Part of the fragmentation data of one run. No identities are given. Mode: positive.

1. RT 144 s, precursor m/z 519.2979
105.0342 (1000)
110.0952 (420)
150.0915 (237)
162.0908 (630)
219.1497 (509)
231.1512 (222)
379.2511 (279)
501.2878 (244)
502.2888 (206)
519.2994 (610)

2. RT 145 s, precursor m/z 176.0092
86.0038 (241)
95.0089 (1000)
96.0000 (162)
99.0023 (73)
104.0157 (391)
105.0172 (56)
107.0230 (49)
109.9866 (103)
116.0048 (289)
125.0095 (158)

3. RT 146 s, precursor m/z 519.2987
105.0341 (1000)
150.0906 (233)
162.0889 (539)
163.0951 (159)
219.1779 (141)
231.1493 (233)
379.2501 (273)
501.2912 (362)
502.2677 (146)
519.3006 (337)

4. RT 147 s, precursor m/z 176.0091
76.9954 (65)
86.0026 (342)
95.0084 (1000)
95.9962 (114)
104.0133 (501)
107.9940 (66)
116.0054 (370)
117.0110 (65)
118.9919 (109)
125.0081 (127)

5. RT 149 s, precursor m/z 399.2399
111.0796 (143)
121.1009 (51)
135.1156 (43)
145.1040 (48)
161.1285 (43)
163.1102 (103)
189.1273 (118)
204.1505 (311)
219.1756 (1000)
220.1758 (121)

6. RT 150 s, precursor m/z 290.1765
131.1427 (94)
145.0259 (140)
149.0801 (116)
152.9873 (101)
153.0718 (155)
172.1207 (111)
196.1119 (88)
197.0172 (87)
211.1183 (103)
290.1791 (1000)

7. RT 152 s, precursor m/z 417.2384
91.0549 (88)
133.0970 (65)
212.1453 (91)
281.2026 (274)
286.1843 (115)
297.1266 (68)
341.2238 (369)
385.2108 (140)
386.2189 (153)
417.2386 (1000)

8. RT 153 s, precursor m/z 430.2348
225.1419 (68)
233.1598 (59)
255.1892 (58)
298.0840 (45)
298.1928 (49)
299.1744 (210)
325.1968 (54)
371.2046 (157)
413.2105 (152)
430.2364 (1000)

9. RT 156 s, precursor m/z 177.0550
78.0464 (409)
95.0095 (197)
104.0155 (155)
105.0453 (424)
118.0385 (196)
121.0649 (950)
133.0640 (222)
134.0365 (318)
162.0332 (167)
177.0556 (1000)

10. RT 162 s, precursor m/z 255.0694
79.0208 (185)
103.0554 (64)
106.0132 (108)
121.0650 (587)
133.0651 (238)
134.0349 (83)
166.9954 (74)
177.0140 (70)
177.0544 (1000)
178.0623 (124)

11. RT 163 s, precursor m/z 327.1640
79.0203 (383)
105.0705 (80)
142.0756 (81)
143.0845 (123)
157.1003 (201)
185.1331 (414)
198.1046 (82)
213.1287 (157)
231.1375 (139)
249.1496 (1000)

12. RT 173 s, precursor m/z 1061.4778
163.0626 (111)
325.1178 (90)
331.2299 (199)
407.2563 (99)
425.2731 (172)
426.2737 (89)
443.2827 (1000)
444.2863 (180)
445.2981 (205)
605.3372 (185)

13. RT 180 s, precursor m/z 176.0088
76.9988 (135)
77.9878 (113)
86.0033 (265)
86.9861 (135)
95.0074 (580)
96.0012 (291)
104.0146 (1000)
116.0051 (500)
125.0099 (119)
146.0076 (178)

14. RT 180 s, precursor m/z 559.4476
95.0867 (48)
147.1148 (44)
161.1336 (60)
203.1796 (1000)
204.1805 (82)
221.0797 (79)
262.2158 (438)
280.2288 (229)

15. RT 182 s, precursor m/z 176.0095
69.9890 (61)
86.0017 (281)
87.9286 (57)
88.0003 (99)
95.0095 (1000)
96.0007 (130)
104.0148 (655)
116.0037 (321)
125.0088 (175)
146.0084 (207)

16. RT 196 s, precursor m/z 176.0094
77.9842 (60)
86.0045 (187)
95.0095 (1000)
95.9988 (105)
104.0131 (610)
108.0080 (67)
116.0054 (139)
117.0000 (67)
125.0108 (57)
146.0074 (96)

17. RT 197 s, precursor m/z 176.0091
76.9977 (76)
86.0047 (487)
86.9924 (136)
95.0093 (1000)
95.9997 (103)
104.0139 (312)
107.0017 (77)
116.0053 (146)
125.0111 (91)
146.0094 (74)

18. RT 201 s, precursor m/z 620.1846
121.0646 (1000)
122.0683 (146)
253.0056 (86)
271.0121 (101)
301.1083 (538)
302.1110 (82)
357.0667 (451)
358.0743 (152)
375.0770 (769)
376.0805 (146)

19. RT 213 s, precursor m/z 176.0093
77.9859 (151)
79.0203 (71)
86.0046 (162)
86.9930 (174)
95.0087 (1000)
96.0052 (165)
104.0142 (750)
116.0053 (240)
125.0094 (125)
146.0077 (67)

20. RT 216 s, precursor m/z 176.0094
77.0003 (93)
86.0025 (136)
86.9934 (163)
95.0091 (1000)
101.1325 (48)
104.0138 (413)
107.0007 (51)
116.0050 (155)
125.0107 (109)
146.0076 (102)

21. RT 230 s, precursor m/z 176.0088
79.0210 (49)
86.0020 (244)
86.9931 (44)
95.0092 (1000)
95.0577 (54)
104.0144 (481)
116.0056 (165)
124.9936 (45)
125.0118 (78)
146.0074 (45)

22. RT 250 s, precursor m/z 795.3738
93.0330 (295)
105.0679 (198)
171.0798 (290)
215.0700 (297)
229.1236 (1000)
289.1438 (223)
331.1696 (823)
445.2043 (487)
505.2240 (289)
717.3436 (263)

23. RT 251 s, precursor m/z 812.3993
171.0807 (214)
183.0648 (366)
211.0964 (1000)
229.1225 (527)
267.1210 (378)
295.1509 (221)
331.1711 (582)
349.1849 (202)
445.2031 (262)
717.3422 (300)

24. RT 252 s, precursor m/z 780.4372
85.0644 (332)
109.0275 (420)
127.0404 (152)
211.0960 (1000)
212.1014 (83)
295.1566 (511)
313.1660 (233)
331.1757 (242)
415.2326 (440)
416.2369 (133)

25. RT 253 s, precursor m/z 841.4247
85.0637 (105)
109.0285 (354)
127.0364 (162)
145.0478 (45)
211.0968 (1000)
229.1145 (57)
295.1595 (211)
313.1687 (99)
331.1767 (74)
415.2332 (218)

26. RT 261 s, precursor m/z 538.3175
124.0462 (105)
159.1143 (242)
163.0760 (123)
203.1482 (121)
229.1231 (139)
231.1379 (1000)
233.1510 (116)
247.1339 (99)
289.1484 (171)
461.2650 (100)

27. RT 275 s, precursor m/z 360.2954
79.0206 (1000)
80.0265 (79)
83.0846 (121)
91.0557 (73)
109.1009 (80)
115.0926 (94)
149.1360 (96)
265.2200 (81)
265.2526 (155)
282.2808 (589)

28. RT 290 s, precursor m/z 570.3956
100.0749 (218)
107.0473 (369)
147.0799 (432)
161.0968 (412)
171.0806 (351)
173.0995 (511)
185.0968 (365)
199.1117 (240)
255.1727 (1000)
314.2139 (389)

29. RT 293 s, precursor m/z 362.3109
79.0199 (229)
102.0904 (55)
144.1377 (54)
284.2941 (1000)
285.2962 (160)

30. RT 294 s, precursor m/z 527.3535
95.0860 (278)
107.0490 (1000)
108.0529 (141)
145.0680 (140)
159.0786 (160)
187.1132 (448)
201.1281 (224)
283.2059 (327)
335.2384 (174)
527.3557 (419)

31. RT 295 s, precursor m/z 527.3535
95.0870 (189)
107.0493 (1000)
135.0796 (96)
137.1302 (185)
171.0817 (249)
173.0963 (140)
187.1113 (382)
269.1896 (177)
337.2521 (179)
377.2101 (168)

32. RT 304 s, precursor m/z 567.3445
113.8572 (22)
175.0366 (22)
195.0765 (42)
196.0838 (20)
311.1626 (332)
312.1672 (33)
567.3478 (1000)

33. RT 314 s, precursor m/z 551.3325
222.2231 (79)
249.0671 (214)
305.1301 (461)
361.1561 (89)
361.1949 (1000)
362.2066 (143)
417.2553 (445)
418.2554 (76)
473.3212 (432)
474.3230 (71)

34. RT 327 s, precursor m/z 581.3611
145.0260 (44)
189.0539 (46)
189.1200 (58)
195.0763 (60)
209.0624 (43)
325.1777 (296)
349.2059 (60)
415.3087 (40)
549.1985 (49)
581.3669 (1000)

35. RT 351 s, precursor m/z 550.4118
181.0500 (88)
204.1844 (91)
205.0892 (78)
210.1179 (90)
219.0055 (75)
282.2821 (75)
282.3133 (1000)
298.3144 (119)
461.0788 (80)
550.4191 (110)

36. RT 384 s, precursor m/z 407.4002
72.0446 (26)
82.9434 (42)
99.0541 (57)
115.0151 (36)
127.0866 (63)
127.1460 (41)
352.3943 (181)
381.3940 (31)
404.7679 (35)
407.3971 (1000)

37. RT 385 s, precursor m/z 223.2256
79.0531 (336)
91.0543 (220)
93.0670 (231)
107.0847 (174)
109.0653 (202)
123.1224 (169)
124.1193 (155)
149.1337 (198)
150.1353 (1000)
206.1988 (233)

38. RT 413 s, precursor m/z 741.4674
327.0782 (204)
383.1402 (300)
439.2035 (600)
495.2657 (932)
496.2680 (271)
551.3256 (523)
607.3908 (778)
608.3910 (200)
663.4544 (1000)
664.4578 (374)

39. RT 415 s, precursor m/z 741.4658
327.0761 (156)
383.1414 (340)
439.2031 (343)
495.2645 (725)
496.2711 (235)
551.3312 (387)
552.3298 (201)
607.3931 (607)
663.4562 (1000)
664.4579 (234)

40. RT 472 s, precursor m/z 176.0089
76.9978 (61)
86.0021 (369)
86.9923 (106)
95.0088 (1000)
95.9989 (120)
104.0133 (451)
107.0013 (60)
116.0050 (307)
125.0103 (119)
146.0059 (149)

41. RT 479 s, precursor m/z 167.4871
84.9560 (180)
100.0021 (625)
101.9966 (391)
102.9596 (197)
103.9960 (186)
108.0175 (1000)
109.0080 (311)
111.0059 (446)
123.9919 (208)
138.9887 (389)

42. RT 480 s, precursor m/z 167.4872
69.9994 (115)
87.0217 (144)
91.9855 (259)
99.0123 (186)
100.0000 (1000)
101.9978 (298)
102.9981 (238)
109.0076 (137)
138.0167 (164)
138.9868 (114)

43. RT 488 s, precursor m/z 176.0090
76.9996 (166)
86.0023 (306)
86.9968 (49)
95.0097 (1000)
95.9984 (92)
104.0140 (316)
116.0054 (119)
116.9987 (120)
125.0136 (59)
146.0092 (110)

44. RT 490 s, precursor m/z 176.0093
86.0015 (263)
86.9963 (94)
87.9999 (70)
95.0093 (1000)
96.0023 (56)
104.0143 (458)
107.0023 (90)
116.0069 (185)
125.0113 (81)
146.0086 (95)

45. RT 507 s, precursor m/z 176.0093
78.0470 (163)
86.0041 (592)
91.0542 (197)
95.0085 (941)
96.0000 (251)
97.9977 (169)
104.0146 (1000)
106.9996 (154)
116.0061 (557)
125.0089 (292)

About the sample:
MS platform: Maxis II HD Bruker q-TOF
Preparation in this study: Pooled pure compounds per plate column, analysed by LC-ESI-MS/MS on a Maxis II HD Bruker q-TOF in positive mode with one LC method.
Material: 3-hydroxy-2-methylpyran-4-one
Run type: standard
Dataset: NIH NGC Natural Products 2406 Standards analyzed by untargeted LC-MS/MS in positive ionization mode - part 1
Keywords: Natural Products, NIH, Standards, Spectral libraries, Pure compounds
